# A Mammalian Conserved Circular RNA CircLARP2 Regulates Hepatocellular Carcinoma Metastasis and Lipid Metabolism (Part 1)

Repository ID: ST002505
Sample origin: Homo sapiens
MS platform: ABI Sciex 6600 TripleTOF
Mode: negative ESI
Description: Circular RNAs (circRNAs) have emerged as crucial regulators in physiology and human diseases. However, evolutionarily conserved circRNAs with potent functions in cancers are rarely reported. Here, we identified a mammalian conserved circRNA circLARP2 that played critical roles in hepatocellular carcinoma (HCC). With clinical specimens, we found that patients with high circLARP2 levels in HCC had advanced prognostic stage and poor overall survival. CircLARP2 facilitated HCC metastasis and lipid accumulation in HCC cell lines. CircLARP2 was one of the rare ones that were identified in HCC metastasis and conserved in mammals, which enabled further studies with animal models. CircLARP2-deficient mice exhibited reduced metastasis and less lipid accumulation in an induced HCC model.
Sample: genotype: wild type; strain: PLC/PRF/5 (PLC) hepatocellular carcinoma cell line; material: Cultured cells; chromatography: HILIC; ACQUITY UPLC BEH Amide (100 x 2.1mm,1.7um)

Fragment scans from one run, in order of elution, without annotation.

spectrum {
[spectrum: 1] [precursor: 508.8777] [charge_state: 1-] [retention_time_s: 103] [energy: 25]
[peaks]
152.995(120) 174.956(431) 214.207(90) 227.034(64) 281.250(999)
304.915(921) 304.954(64)
}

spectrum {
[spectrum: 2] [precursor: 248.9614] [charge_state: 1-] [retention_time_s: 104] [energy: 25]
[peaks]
112.985(999) 180.912(162) 180.924(86)
}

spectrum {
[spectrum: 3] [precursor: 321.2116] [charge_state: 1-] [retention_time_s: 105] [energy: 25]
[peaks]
96.959(40) 146.938(33) 146.961(87) 150.958(18) 174.956(440)
191.945(89) 252.908(18) 302.937(30) 321.212(999)
}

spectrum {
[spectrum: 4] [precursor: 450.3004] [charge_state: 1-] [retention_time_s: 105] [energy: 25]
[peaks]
78.958(61) 174.957(73) 224.070(152) 253.219(222) 301.944(87)
304.915(59) 336.056(42) 450.302(999)
}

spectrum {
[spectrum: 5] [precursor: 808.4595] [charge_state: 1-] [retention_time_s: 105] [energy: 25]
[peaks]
112.985(270) 156.906(221) 214.064(516) 214.084(266) 248.081(220)
255.234(527) 311.163(553) 464.226(228) 749.388(477) 808.458(999)
}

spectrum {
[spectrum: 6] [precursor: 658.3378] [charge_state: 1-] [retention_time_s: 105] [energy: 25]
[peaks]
82.995(162) 97.959(202) 112.985(999) 128.997(160) 174.956(207)
230.053(177) 353.768(171) 593.669(170)
}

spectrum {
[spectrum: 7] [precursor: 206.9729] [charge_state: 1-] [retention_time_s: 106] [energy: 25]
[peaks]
118.992(134) 162.983(999) 206.973(503)
}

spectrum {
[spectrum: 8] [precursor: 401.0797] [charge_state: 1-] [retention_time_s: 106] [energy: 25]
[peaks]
96.132(146) 112.985(945) 180.972(168) 248.908(174) 264.940(153)
265.149(153) 301.951(234) 313.099(420) 331.111(999) 357.090(700)
}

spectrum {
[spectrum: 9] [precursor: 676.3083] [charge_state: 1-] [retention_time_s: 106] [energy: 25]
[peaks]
112.140(76) 112.985(999) 190.215(72) 247.980(72) 490.732(74)
}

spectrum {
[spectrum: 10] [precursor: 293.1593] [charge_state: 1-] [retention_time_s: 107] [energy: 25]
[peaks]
89.023(603) 93.966(111) 112.985(205) 145.105(718) 149.060(209)
156.895(268) 156.999(175) 157.012(699) 164.927(119) 174.956(175)
178.950(149) 214.090(400) 221.155(365) 224.939(192) 236.106(528)
250.919(136) 293.156(999)
}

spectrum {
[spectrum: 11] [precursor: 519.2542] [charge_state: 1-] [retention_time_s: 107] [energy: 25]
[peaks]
115.091(859) 301.128(879) 304.915(999) 511.485(985)
}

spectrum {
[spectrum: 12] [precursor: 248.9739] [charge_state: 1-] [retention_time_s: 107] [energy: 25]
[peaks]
112.985(856) 180.912(150) 180.924(78) 248.974(999)
}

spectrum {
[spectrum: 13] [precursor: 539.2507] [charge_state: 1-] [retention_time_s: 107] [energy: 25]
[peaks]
139.056(138) 225.049(210) 238.227(130) 251.860(141) 335.159(201)
493.244(999)
}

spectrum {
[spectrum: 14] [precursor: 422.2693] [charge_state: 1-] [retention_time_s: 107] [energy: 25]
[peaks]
174.955(66) 196.038(189) 214.758(100) 214.780(60) 218.983(151)
290.261(173) 319.288(47) 422.269(999)
}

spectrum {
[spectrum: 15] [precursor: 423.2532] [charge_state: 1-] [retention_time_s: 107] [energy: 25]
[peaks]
148.948(84) 167.011(117) 174.955(167) 203.045(86) 214.761(163)
218.983(518) 255.234(999) 308.892(105)
}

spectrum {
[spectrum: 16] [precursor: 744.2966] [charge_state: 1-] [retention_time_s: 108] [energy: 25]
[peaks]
112.985(999) 189.010(97) 199.091(85) 217.895(122)
}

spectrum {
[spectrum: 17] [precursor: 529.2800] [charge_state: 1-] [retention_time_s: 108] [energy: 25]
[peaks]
111.132(336) 118.917(397) 126.893(369) 214.046(999) 301.942(419)
487.847(439)
}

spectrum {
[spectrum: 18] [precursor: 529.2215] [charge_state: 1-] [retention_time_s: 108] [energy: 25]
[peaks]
110.502(388) 132.835(422) 213.618(999) 281.248(391)
}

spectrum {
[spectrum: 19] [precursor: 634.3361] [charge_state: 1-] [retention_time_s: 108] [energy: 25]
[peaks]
112.985(999) 214.251(106) 281.247(42)
}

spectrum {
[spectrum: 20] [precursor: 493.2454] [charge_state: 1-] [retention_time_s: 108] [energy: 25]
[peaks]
112.985(91) 159.096(95) 172.160(89) 174.956(164) 224.132(607)
225.050(999) 268.237(304) 288.937(323) 294.888(72) 301.946(187)
325.832(80) 335.157(664) 349.161(123) 447.236(125) 493.246(979)
}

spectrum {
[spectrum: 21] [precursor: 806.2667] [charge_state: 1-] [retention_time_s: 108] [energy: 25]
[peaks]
115.141(83) 125.071(101) 174.956(999) 242.945(247) 369.072(103)
480.343(104) 583.707(91)
}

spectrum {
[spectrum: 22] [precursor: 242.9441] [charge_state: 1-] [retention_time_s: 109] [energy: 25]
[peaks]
146.961(254) 174.956(999)
}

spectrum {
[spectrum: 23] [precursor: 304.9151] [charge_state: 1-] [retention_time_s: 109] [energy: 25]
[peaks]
146.961(162) 174.956(999)
}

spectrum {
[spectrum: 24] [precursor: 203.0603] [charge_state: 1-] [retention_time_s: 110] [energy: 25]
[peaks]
114.938(90) 118.966(80) 156.999(69) 158.997(41) 161.013(999)
203.061(219)
}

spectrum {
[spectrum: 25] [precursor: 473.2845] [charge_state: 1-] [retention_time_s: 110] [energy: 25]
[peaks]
214.185(47) 251.463(15) 419.401(17) 473.285(999)
}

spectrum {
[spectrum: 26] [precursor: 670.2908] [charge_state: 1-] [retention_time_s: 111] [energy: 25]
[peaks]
146.961(277) 170.099(41) 174.956(999) 301.950(69) 612.825(41)
}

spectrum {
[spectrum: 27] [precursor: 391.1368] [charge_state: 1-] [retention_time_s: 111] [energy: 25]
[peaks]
89.024(46) 174.956(66) 219.092(23) 254.923(33) 255.234(120)
320.060(29) 391.138(999)
}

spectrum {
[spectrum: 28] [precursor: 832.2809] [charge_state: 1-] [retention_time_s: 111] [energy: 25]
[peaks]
97.924(81) 156.063(93) 174.956(999) 204.860(93) 242.944(441)
247.123(110) 534.880(107)
}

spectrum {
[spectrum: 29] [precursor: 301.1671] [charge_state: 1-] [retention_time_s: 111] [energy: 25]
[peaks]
78.958(19) 136.932(15) 164.927(260) 174.956(49) 186.939(23)
213.761(33) 217.073(56) 254.928(16) 255.234(36) 285.135(23)
301.167(999)
}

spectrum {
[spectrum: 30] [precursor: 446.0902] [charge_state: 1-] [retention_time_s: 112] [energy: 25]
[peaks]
77.080(77) 85.019(62) 129.107(65) 141.039(67) 174.955(167)
357.102(232) 360.370(79) 373.098(107) 401.093(999) 446.089(169)
}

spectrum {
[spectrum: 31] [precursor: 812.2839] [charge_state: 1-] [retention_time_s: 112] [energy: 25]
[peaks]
81.871(83) 112.985(999) 136.024(76) 174.957(102) 180.974(239)
214.823(182) 248.962(256) 467.008(88)
}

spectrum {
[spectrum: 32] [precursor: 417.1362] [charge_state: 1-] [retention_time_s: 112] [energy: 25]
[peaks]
103.893(15) 107.003(17) 212.933(33) 216.231(18) 280.922(41)
281.250(48) 373.147(56) 417.137(999)
}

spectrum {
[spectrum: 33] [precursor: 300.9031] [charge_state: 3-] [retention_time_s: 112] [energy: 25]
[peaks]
164.927(999) 174.956(155) 186.939(73) 203.683(60) 217.072(61)
232.914(114) 254.929(55) 255.234(149) 285.136(57) 352.008(51)
371.924(64) 405.003(46) 595.284(50) 648.267(46)
}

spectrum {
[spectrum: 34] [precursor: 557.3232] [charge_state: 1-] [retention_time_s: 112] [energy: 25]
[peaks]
186.205(475) 210.865(502) 250.912(403) 282.253(952) 331.266(512)
332.269(999) 464.279(461) 495.407(494) 501.103(425)
}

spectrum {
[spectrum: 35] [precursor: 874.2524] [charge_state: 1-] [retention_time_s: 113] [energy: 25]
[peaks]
80.074(92) 174.956(999) 242.944(580) 301.951(135) 396.892(92)
482.929(81) 524.556(87) 634.778(102)
}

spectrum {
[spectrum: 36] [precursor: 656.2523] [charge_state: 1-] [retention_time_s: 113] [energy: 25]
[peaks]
81.954(78) 255.146(90) 353.788(80) 410.113(91) 596.283(238)
656.253(999)
}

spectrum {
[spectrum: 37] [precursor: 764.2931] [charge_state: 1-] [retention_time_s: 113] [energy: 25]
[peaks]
174.956(999) 183.157(78) 242.945(124) 268.000(73)
}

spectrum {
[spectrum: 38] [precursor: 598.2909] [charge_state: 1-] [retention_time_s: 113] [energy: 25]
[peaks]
102.956(999) 130.978(116) 174.956(133) 214.821(251) 214.843(162)
293.725(120) 540.518(125) 576.566(126)
}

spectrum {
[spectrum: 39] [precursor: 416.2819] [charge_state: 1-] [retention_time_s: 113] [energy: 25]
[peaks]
76.912(900) 124.496(999) 133.787(815) 306.769(863) 327.991(878)
}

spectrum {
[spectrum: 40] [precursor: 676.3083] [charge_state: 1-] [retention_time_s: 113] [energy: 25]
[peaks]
112.985(999) 180.973(80)
}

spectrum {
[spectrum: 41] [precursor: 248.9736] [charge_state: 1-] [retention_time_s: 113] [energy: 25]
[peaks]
112.985(539) 180.912(80) 180.924(44) 248.974(999)
}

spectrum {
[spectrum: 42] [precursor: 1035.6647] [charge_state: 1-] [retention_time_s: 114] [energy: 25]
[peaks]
112.098(71) 227.791(88) 255.234(432) 265.093(82) 274.906(82)
361.859(75) 432.312(82) 480.312(999) 540.343(123)
}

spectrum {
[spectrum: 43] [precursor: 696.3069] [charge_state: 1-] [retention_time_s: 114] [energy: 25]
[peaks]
146.961(207) 174.956(999) 215.148(119) 294.906(57) 295.753(58)
309.370(54) 393.839(56)
}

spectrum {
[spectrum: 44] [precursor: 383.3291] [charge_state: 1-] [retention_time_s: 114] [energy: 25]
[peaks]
145.099(30) 178.949(35) 239.761(21) 294.755(25) 383.330(999)
}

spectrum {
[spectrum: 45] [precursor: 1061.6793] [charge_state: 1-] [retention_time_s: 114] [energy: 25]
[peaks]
190.787(161) 255.233(585) 281.250(676) 301.950(219) 480.308(902)
506.327(999) 509.739(144)
}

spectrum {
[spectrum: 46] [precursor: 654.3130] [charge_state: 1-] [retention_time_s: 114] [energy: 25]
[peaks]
100.933(251) 115.921(306) 158.978(999) 217.898(403) 263.181(280)
}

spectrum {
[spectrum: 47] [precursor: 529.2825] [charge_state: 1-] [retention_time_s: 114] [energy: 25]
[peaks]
76.224(260) 102.353(261) 227.191(254) 235.714(288) 332.269(999)
469.702(303)
}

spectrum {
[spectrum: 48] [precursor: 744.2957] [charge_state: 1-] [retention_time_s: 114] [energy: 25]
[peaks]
112.985(999) 174.955(42) 180.974(127) 216.071(69) 248.902(66)
248.963(59) 562.251(53) 729.279(40)
}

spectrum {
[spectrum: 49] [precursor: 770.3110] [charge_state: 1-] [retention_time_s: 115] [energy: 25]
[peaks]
99.965(43) 112.985(999) 174.207(51) 180.973(108) 248.962(70)
311.850(50) 505.374(67) 510.316(50) 513.258(59) 621.749(52)
732.238(64)
}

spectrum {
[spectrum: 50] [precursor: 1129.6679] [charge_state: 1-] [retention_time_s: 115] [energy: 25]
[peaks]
96.077(70) 112.985(999) 214.017(173) 603.561(106) 754.735(93)
797.497(118) 908.084(104)
}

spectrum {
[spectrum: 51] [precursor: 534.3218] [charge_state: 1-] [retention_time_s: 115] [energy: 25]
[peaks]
168.043(66) 270.074(43) 281.250(999) 534.318(85)
}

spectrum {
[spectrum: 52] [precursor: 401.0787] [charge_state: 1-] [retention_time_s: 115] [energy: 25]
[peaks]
99.865(153) 112.985(488) 192.182(152) 201.028(160) 245.151(177)
307.026(226) 313.100(649) 319.219(150) 330.838(160) 331.111(999)
357.094(838)
}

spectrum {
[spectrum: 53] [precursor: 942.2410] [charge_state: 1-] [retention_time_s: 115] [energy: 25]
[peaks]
84.995(231) 174.956(999) 242.944(551) 250.031(205) 310.931(277)
586.668(193) 633.948(213)
}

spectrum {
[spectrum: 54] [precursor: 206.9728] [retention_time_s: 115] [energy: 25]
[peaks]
118.992(132) 162.983(999) 206.973(520)
}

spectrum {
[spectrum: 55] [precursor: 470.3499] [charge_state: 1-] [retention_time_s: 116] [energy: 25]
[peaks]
214.042(615) 222.014(156) 281.250(999) 301.909(285)
}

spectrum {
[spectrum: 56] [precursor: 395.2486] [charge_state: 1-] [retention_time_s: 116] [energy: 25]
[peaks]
75.059(47) 146.938(145) 146.961(51) 152.894(48) 174.957(340)
190.929(213) 395.250(999)
}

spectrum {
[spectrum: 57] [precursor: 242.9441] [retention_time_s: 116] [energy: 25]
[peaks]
146.961(264) 174.956(999)
}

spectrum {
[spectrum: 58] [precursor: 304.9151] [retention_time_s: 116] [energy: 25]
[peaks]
146.961(154) 174.956(999)
}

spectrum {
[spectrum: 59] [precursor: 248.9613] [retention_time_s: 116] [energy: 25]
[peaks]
112.985(999) 180.910(178) 180.924(50)
}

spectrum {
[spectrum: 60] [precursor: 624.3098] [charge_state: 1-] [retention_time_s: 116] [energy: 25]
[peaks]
101.024(146) 102.956(999) 119.161(107) 176.038(120) 206.828(126)
234.094(115) 270.977(112) 507.697(115) 587.158(106)
}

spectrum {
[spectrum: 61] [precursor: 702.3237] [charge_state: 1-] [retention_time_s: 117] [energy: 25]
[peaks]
112.985(999) 180.973(105)
}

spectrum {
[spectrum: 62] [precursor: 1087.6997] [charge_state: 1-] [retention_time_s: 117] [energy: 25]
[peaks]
119.976(40) 140.956(41) 224.073(46) 281.250(517) 440.078(40)
506.328(999) 566.346(74) 999.764(45)
}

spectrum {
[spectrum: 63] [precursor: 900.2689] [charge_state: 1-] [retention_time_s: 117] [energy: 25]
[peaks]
174.956(999) 183.972(66) 213.859(242) 242.944(629) 427.032(85)
454.963(79) 547.208(135)
}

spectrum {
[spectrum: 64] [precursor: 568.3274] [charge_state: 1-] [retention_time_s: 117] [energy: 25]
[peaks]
224.071(65) 255.234(76) 281.250(530) 282.253(558) 283.256(591)
506.326(88) 507.331(86) 508.333(999)
}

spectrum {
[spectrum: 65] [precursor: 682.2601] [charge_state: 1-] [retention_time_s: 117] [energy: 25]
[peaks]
112.985(429) 127.912(258) 166.205(247) 281.250(861) 475.576(297)
478.298(599) 622.297(999)
}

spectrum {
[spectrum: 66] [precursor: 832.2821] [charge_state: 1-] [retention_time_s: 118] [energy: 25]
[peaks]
146.960(66) 174.956(999) 242.944(347)
}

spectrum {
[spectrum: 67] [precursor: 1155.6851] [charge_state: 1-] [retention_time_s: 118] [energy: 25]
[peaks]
93.995(60) 112.985(999) 160.177(72) 281.250(110) 376.201(66)
506.324(144) 874.779(67)
}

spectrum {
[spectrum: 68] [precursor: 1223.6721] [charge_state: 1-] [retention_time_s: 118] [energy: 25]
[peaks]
112.985(999) 119.005(78) 214.013(84) 310.722(77) 484.098(104)
506.330(143) 1055.749(80)
}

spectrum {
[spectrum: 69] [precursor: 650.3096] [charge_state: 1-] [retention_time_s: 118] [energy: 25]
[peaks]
128.959(747) 174.957(426) 187.098(417) 255.235(363) 268.301(335)
325.999(325) 385.194(347) 536.235(999)
}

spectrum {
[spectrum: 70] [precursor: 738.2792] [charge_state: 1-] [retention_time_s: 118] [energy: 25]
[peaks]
97.918(118) 109.016(113) 130.115(122) 174.956(999)
}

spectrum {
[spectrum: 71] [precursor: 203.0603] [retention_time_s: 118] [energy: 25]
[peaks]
114.938(82) 118.965(90) 157.000(63) 158.998(56) 161.013(999)
203.061(257)
}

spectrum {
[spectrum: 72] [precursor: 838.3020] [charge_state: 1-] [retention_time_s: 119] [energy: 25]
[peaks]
112.985(999) 130.900(56) 180.973(139) 213.869(178) 248.961(209)
339.065(65) 359.169(64)
}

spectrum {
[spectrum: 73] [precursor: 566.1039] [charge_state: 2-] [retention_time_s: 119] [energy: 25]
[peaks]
224.070(61) 281.250(708) 506.327(999)
}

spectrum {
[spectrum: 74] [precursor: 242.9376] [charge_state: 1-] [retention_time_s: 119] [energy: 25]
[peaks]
146.961(277) 174.956(999)
}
